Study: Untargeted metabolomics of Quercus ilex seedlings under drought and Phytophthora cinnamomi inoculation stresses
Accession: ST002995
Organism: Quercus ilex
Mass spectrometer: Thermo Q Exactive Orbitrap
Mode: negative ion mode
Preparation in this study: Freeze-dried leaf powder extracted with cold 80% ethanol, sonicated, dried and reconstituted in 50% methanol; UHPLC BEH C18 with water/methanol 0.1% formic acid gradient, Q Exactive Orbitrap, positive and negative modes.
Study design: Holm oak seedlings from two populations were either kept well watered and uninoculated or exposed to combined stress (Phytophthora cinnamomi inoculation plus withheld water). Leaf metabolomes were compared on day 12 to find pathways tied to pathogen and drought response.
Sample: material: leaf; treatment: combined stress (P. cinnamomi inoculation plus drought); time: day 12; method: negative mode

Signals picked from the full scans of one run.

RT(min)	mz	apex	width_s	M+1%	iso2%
9.49	277.1444	6.5e5	3	-	-
9.49	118.9266	6.3e5	42	-	-
9.49	367.1910	5.8e5	3	27	-
9.56	102.9567	1.5e6	17	-	-
9.57	112.9818	2.7e6	8	-	-
9.59	422.3275	2.4e6	3	-	-
9.60	238.9315	5.9e5	238	-	-
9.61	705.3274	4.9e5	3	-	-
9.61	252.9033	4.4e5	61	-	-
9.63	313.2383	1.8e6	3	18	-
9.64	221.1546	2.2e6	3	-	-
9.67	291.1966	1.4e6	4	19	-
9.67	102.9567	1.2e6	7	-	-
9.68	315.2538	4.9e5	3	-	-
9.72	429.1868	2.3e6	3	23	-
9.72	497.1748	6.5e5	3	-	-
9.72	413.1709	4.5e5	3	-	-
9.74	112.9814	3.0e6	14	-	-
9.74	78.9590	1.6e6	7	-	-
9.74	269.1311	7.4e5	4	-	-
9.75	113.5574	5.9e5	6	-	-
9.76	471.3476	1.2e6	2	-	-
9.78	112.9931	5.0e5	29	-	-
9.79	78.9590	1.6e6	7	-	-
9.79	102.9567	1.3e6	4	-	-
9.80	669.3491	1.4e6	5	36	11
9.80	198.9316	9.2e5	203	-	-
9.80	511.2486	5.8e5	2	-	-
9.82	128.9496	9.3e5	212	-	-
9.83	112.9821	2.5e6	3	-	-
9.83	89.0244	9.8e5	17	-	-
9.83	525.2700	7.8e5	5	-	-
9.83	315.2538	6.9e5	3	-	-
9.84	102.9567	1.3e6	8	-	-
9.86	102.9319	1.1e6	25	-	-
9.87	112.9813	2.8e6	8	-	-
9.87	589.3224	6.9e5	3	-	-
9.87	113.5581	4.6e5	14	-	-
9.89	99.9257	1.1e6	14	-	-
9.89	293.2122	7.0e5	7	21	-
9.89	471.3478	6.2e5	3	-	-
9.90	271.2278	7.4e5	7	-	-
9.91	525.2701	2.2e6	3	28	-
9.91	117.9286	2.0e6	6	-	-
9.91	365.1400	1.1e6	9	16	-
9.94	78.9590	1.5e6	6	-	-
9.94	363.2152	7.5e5	4	-	-
9.94	492.3543	7.2e5	2	-	-
9.97	450.3588	6.2e5	3	-	-
9.98	89.0244	1.0e6	29	-	-
9.98	104.9538	4.9e5	127	-	-
9.99	98.9391	1.1e6	23	-	-
9.99	669.3491	7.1e5	4	-	-
10.01	112.9819	3.1e6	11	-	-
10.02	857.3400	2.6e6	2	36	-
10.02	212.9107	1.8e6	59	-	-
10.02	773.3365	9.8e5	2	-	-
10.02	197.9631	9.8e5	94	-	-
10.02	80.1545	7.0e5	2	-	-
10.02	469.3324	5.7e5	3	-	-
10.02	248.9497	5.4e5	17	-	-
10.02	80.1531	5.4e5	2	-	-
10.02	711.3356	5.2e5	3	-	-
10.02	807.3104	4.3e5	2	-	-
10.03	152.9781	6.8e5	21	-	-
10.10	613.2806	1.4e6	3	-	-
10.10	630.3022	1.2e6	2	-	-
10.10	419.3014	8.8e5	3	-	-
10.11	154.9735	3.2e6	27	-	-
10.11	857.3398	2.1e6	3	40	-
10.11	773.3367	8.0e5	5	-	-
10.11	80.1545	6.1e5	5	-	-
10.11	80.1531	5.0e5	5	-	-
10.13	474.2625	3.4e6	3	24	-
10.13	365.2305	2.5e6	3	-	-
10.13	539.3351	1.4e6	3	-	-
10.13	527.2857	1.2e6	3	-	-
10.13	517.3532	1.2e6	4	-	-
10.13	433.2182	1.2e6	2	-	-
10.13	607.3225	6.6e5	3	-	-
10.13	295.2275	5.7e5	4	-	-
10.13	118.9266	4.9e5	41	-	-
10.14	471.3477	3.4e6	3	30	-
10.14	266.9189	2.5e6	176	-	-
10.14	99.9257	1.2e6	17	-	-
10.14	98.9391	1.1e6	9	-	-
10.14	323.1683	6.4e5	23	-	-
10.16	112.9815	2.9e6	14	-	-
10.16	241.0720	6.8e5	36	-	-
10.17	112.4182	7.0e5	10	-	-
10.18	101.9337	3.9e6	250	-	-
10.18	333.1351	3.1e6	3	13	-
10.18	695.2869	1.9e6	2	30	-
10.18	645.2580	1.3e6	2	43	-
10.18	611.2834	1.2e6	2	-	-
10.18	401.1225	1.2e6	3	-	-
10.18	549.2833	1.0e6	2	-	-
10.18	469.1099	5.3e5	3	-	-
10.21	630.3022	1.5e6	3	-	-
10.21	298.1562	1.1e6	6	-	-
